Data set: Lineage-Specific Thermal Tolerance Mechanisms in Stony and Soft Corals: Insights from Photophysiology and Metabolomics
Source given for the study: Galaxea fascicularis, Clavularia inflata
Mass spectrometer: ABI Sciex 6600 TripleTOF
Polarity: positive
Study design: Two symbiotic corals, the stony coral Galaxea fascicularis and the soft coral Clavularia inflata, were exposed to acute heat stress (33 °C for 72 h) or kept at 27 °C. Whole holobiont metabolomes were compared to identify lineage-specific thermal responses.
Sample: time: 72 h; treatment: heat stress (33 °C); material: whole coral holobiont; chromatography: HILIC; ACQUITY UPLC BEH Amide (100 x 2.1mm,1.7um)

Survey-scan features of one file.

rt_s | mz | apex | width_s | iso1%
258 | 118.086 | 4.9e6 | 9 | -
258 | 396.358 | 3.0e6 | 7 | 26
258 | 82.065 | 2.3e6 | 5 | -
258 | 161.094 | 2.1e6 | 3 | -
258 | 171.087 | 1.3e6 | 3 | -
258 | 162.112 | 1.1e6 | 3 | -
258 | 182.079 | 7.4e6 | 4 | -
258 | 319.186 | 4.4e6 | 3 | -
258 | 254.161 | 4.1e6 | 3 | -
258 | 198.053 | 2.7e6 | 4 | -
258 | 230.114 | 1.3e6 | 4 | -
258 | 99.092 | 8.8e5 | 13 | -
258 | 218.150 | 8.5e5 | 3 | -
259 | 161.094 | 2.9e6 | 3 | -
259 | 204.079 | 2.2e6 | 4 | -
259 | 83.073 | 9.4e5 | 4 | -
259 | 242.087 | 8.6e5 | 4 | -
259 | 214.144 | 7.9e5 | 5 | -
260 | 96.056 | 3.3e6 | 10 | -
260 | 74.097 | 8.2e6 | 4 | -
260 | 99.055 | 5.4e6 | 3 | -
260 | 759.398 | 3.0e6 | 4 | 42
260 | 73.076 | 1.6e6 | 16 | -
260 | 398.374 | 1.2e6 | 7 | -
260 | 170.129 | 1.1e6 | 4 | -
260 | 120.102 | 9.6e5 | 3 | -
262 | 168.069 | 4.6e6 | 5 | 15
262 | 123.047 | 8.6e5 | 3 | -
263 | 159.115 | 6.9e6 | 3 | -
263 | 240.108 | 6.4e6 | 3 | 16
263 | 256.086 | 4.0e6 | 4 | -
263 | 196.073 | 3.9e6 | 5 | 12
263 | 337.210 | 2.5e6 | 3 | -
263 | 112.112 | 2.5e6 | 5 | -
263 | 140.107 | 2.0e6 | 5 | -
263 | 216.171 | 1.9e6 | 3 | -
263 | 281.134 | 1.4e6 | 3 | -
263 | 239.019 | 1.3e6 | 30 | -
263 | 216.003 | 1.2e6 | 24 | -
263 | 74.071 | 1.2e6 | 4 | -
263 | 95.049 | 1.0e6 | 5 | -
263 | 72.044 | 9.9e5 | 5 | -
263 | 222.005 | 9.0e5 | 25 | -
264 | 287.208 | 1.1e7 | 3 | -
264 | 112.087 | 3.8e6 | 3 | -
264 | 102.055 | 1.9e6 | 6 | -
264 | 120.081 | 1.3e6 | 11 | -
264 | 398.097 | 1.2e6 | 3 | -
264 | 258.119 | 9.5e5 | 3 | -
264 | 340.004 | 9.7e5 | 20 | -
264 | 348.039 | 9.4e5 | 18 | -
266 | 112.087 | 6.7e6 | 4 | -
266 | 94.065 | 4.8e6 | 6 | -
266 | 70.065 | 3.2e6 | 5 | -
266 | 137.063 | 2.3e6 | 3 | -
266 | 79.021 | 1.3e6 | 3 | -
266 | 104.107 | 7.3e6 | 7 | -
266 | 99.055 | 5.1e6 | 5 | -
266 | 177.066 | 1.2e6 | 4 | -
266 | 155.982 | 9.7e5 | 27 | -
267 | 126.077 | 5.4e6 | 4 | -
267 | 162.112 | 4.4e6 | 3 | -
267 | 223.041 | 3.5e6 | 46 | -
268 | 83.060 | 7.1e6 | 6 | -
268 | 162.076 | 2.1e6 | 5 | -
268 | 478.174 | 1.2e6 | 3 | -
268 | 195.124 | 2.0e6 | 4 | -
268 | 104.053 | 1.4e6 | 3 | -
268 | 139.018 | 1.0e6 | 27 | -
268 | 230.150 | 9.0e5 | 6 | -
269 | 141.066 | 9.2e6 | 3 | -
269 | 126.022 | 6.1e6 | 12 | -
269 | 115.087 | 2.0e6 | 4 | -
270 | 180.978 | 2.5e6 | 28 | -
270 | 307.012 | 9.8e5 | 28 | -
270 | 241.005 | 9.5e5 | 21 | -
270 | 154.084 | 9.5e5 | 3 | -
270 | 275.196 | 1.1e7 | 3 | 12
270 | 145.099 | 5.7e6 | 5 | -
270 | 273.192 | 4.2e6 | 4 | -
270 | 301.212 | 2.6e6 | 4 | -
270 | 202.155 | 2.4e6 | 5 | -
270 | 102.055 | 2.1e6 | 5 | -
270 | 82.998 | 1.4e6 | 13 | -
270 | 384.997 | 8.7e5 | 17 | -
271 | 182.058 | 1.0e7 | 4 | -
271 | 242.070 | 1.0e7 | 5 | 13
271 | 84.081 | 5.3e6 | 6 | 10
271 | 267.119 | 2.8e6 | 5 | 29
271 | 244.103 | 2.3e6 | 4 | -
271 | 384.082 | 2.2e6 | 5 | -
271 | 297.177 | 1.8e6 | 3 | -
271 | 368.104 | 1.7e6 | 3 | 39
271 | 325.152 | 1.6e6 | 3 | -
271 | 185.059 | 1.6e6 | 28 | -
271 | 255.980 | 1.3e6 | 27 | -
271 | 323.194 | 1.1e6 | 3 | -
271 | 249.181 | 9.9e5 | 3 | -
271 | 272.208 | 9.9e5 | 3 | -
272 | 200.077 | 4.6e6 | 4 | 9
272 | 216.054 | 3.7e6 | 4 | -
272 | 77.042 | 3.3e6 | 5 | -
272 | 74.060 | 3.1e6 | 19 | -
272 | 235.165 | 2.5e6 | 3 | -
272 | 283.096 | 2.2e6 | 3 | -
272 | 257.147 | 1.4e6 | 3 | -
272 | 241.103 | 1.2e6 | 3 | -
272 | 358.066 | 1.2e6 | 3 | -
272 | 156.042 | 1.0e6 | 5 | -
272 | 162.043 | 9.0e5 | 34 | -
272 | 184.056 | 8.7e5 | 4 | -
272 | 140.068 | 5.2e6 | 4 | -
272 | 143.039 | 1.6e6 | 28 | -
272 | 198.977 | 8.2e5 | 25 | -
273 | 183.061 | 1.1e7 | 60 | -
273 | 307.062 | 7.1e6 | 20 | 29
273 | 144.033 | 7.1e6 | 29 | -
273 | 143.036 | 5.7e6 | 68 | 12
273 | 297.991 | 5.7e6 | 22 | -
273 | 266.036 | 5.3e6 | 19 | -
273 | 265.052 | 5.3e6 | 25 | -
273 | 99.055 | 4.8e6 | 7 | -
273 | 262.038 | 2.5e6 | 5 | -
273 | 398.977 | 2.4e6 | 19 | 28
273 | 258.998 | 2.2e6 | 21 | 25
273 | 274.975 | 1.7e6 | 22 | -
273 | 268.033 | 1.5e6 | 18 | -
273 | 182.066 | 1.1e6 | 28 | -
273 | 214.954 | 7.9e5 | 22 | -
273 | 130.086 | 1.2e7 | 4 | 8
273 | 146.081 | 5.3e6 | 4 | -
273 | 300.024 | 3.4e6 | 21 | -
273 | 414.955 | 1.0e6 | 20 | -
274 | 98.071 | 4.6e6 | 4 | -
274 | 256.965 | 3.4e6 | 21 | 13
274 | 382.999 | 2.5e6 | 17 | 35
274 | 258.014 | 2.2e6 | 26 | -
274 | 143.995 | 2.1e6 | 28 | -
274 | 200.026 | 1.9e6 | 48 | -
274 | 440.003 | 1.9e6 | 21 | -
274 | 340.988 | 1.8e6 | 24 | -
274 | 176.092 | 1.3e6 | 7 | -
274 | 298.978 | 1.3e6 | 24 | -
274 | 243.037 | 1.1e6 | 22 | -
274 | 339.017 | 9.1e5 | 21 | -
275 | 322.990 | 3.2e6 | 25 | -
275 | 281.030 | 2.5e6 | 27 | 28
275 | 309.059 | 1.9e6 | 21 | -
275 | 184.045 | 1.6e6 | 18 | -
275 | 382.015 | 1.5e6 | 20 | -
275 | 266.053 | 1.5e6 | 21 | -
275 | 244.033 | 1.5e6 | 19 | -
275 | 199.039 | 1.4e6 | 42 | -
275 | 82.998 | 1.2e6 | 5 | -
275 | 240.003 | 5.6e6 | 25 | -
275 | 323.040 | 4.2e6 | 21 | 28
275 | 247.201 | 2.2e6 | 7 | 21
275 | 123.040 | 2.1e6 | 25 | -
275 | 338.968 | 1.2e6 | 23 | -
275 | 224.042 | 9.5e5 | 30 | -
275 | 292.048 | 7.8e5 | 5 | -
276 | 284.046 | 8.1e6 | 21 | 30
276 | 242.036 | 3.9e6 | 25 | -
276 | 197.992 | 3.6e6 | 30 | 11
276 | 240.987 | 2.0e6 | 19 | -
276 | 424.025 | 2.0e6 | 19 | 43
276 | 267.037 | 1.5e6 | 17 | -
276 | 167.055 | 1.5e6 | 70 | -
276 | 267.049 | 1.4e6 | 24 | -
276 | 101.008 | 1.4e6 | 23 | -
276 | 168.052 | 1.3e6 | 27 | -
276 | 185.021 | 1.1e6 | 30 | -
276 | 225.039 | 1.1e6 | 29 | -
276 | 401.009 | 1.0e6 | 14 | -
276 | 298.994 | 9.5e5 | 13 | -
276 | 356.966 | 9.5e5 | 19 | -
276 | 465.002 | 8.5e5 | 20 | -
277 | 160.046 | 4.9e6 | 60 | -
277 | 224.025 | 1.3e6 | 21 | -
278 | 104.112 | 8.8e6 | 3 | 9
278 | 104.114 | 3.0e6 | 3 | -
278 | 116.986 | 1.9e6 | 28 | -
279 | 261.045 | 1.7e6 | 9 | 19
279 | 152.071 | 1.0e6 | 5 | -
279 | 82.998 | 9.2e5 | 13 | -
279 | 179.005 | 1.2e7 | 4 | -
279 | 182.079 | 5.4e6 | 3 | 7
279 | 242.087 | 3.0e6 | 4 | -
279 | 160.088 | 2.6e6 | 3 | -
279 | 258.065 | 2.5e6 | 4 | -
279 | 86.097 | 1.9e6 | 15 | -
279 | 161.094 | 1.5e6 | 3 | -
279 | 263.196 | 1.4e6 | 3 | -
279 | 283.114 | 1.1e6 | 4 | -
280 | 142.086 | 3.0e6 | 4 | -
280 | 97.991 | 2.8e6 | 30 | -
280 | 104.100 | 1.3e6 | 9 | -
280 | 198.053 | 1.3e6 | 4 | -
281 | 277.023 | 1.2e6 | 7 | -
281 | 104.117 | 9.7e5 | 7 | -
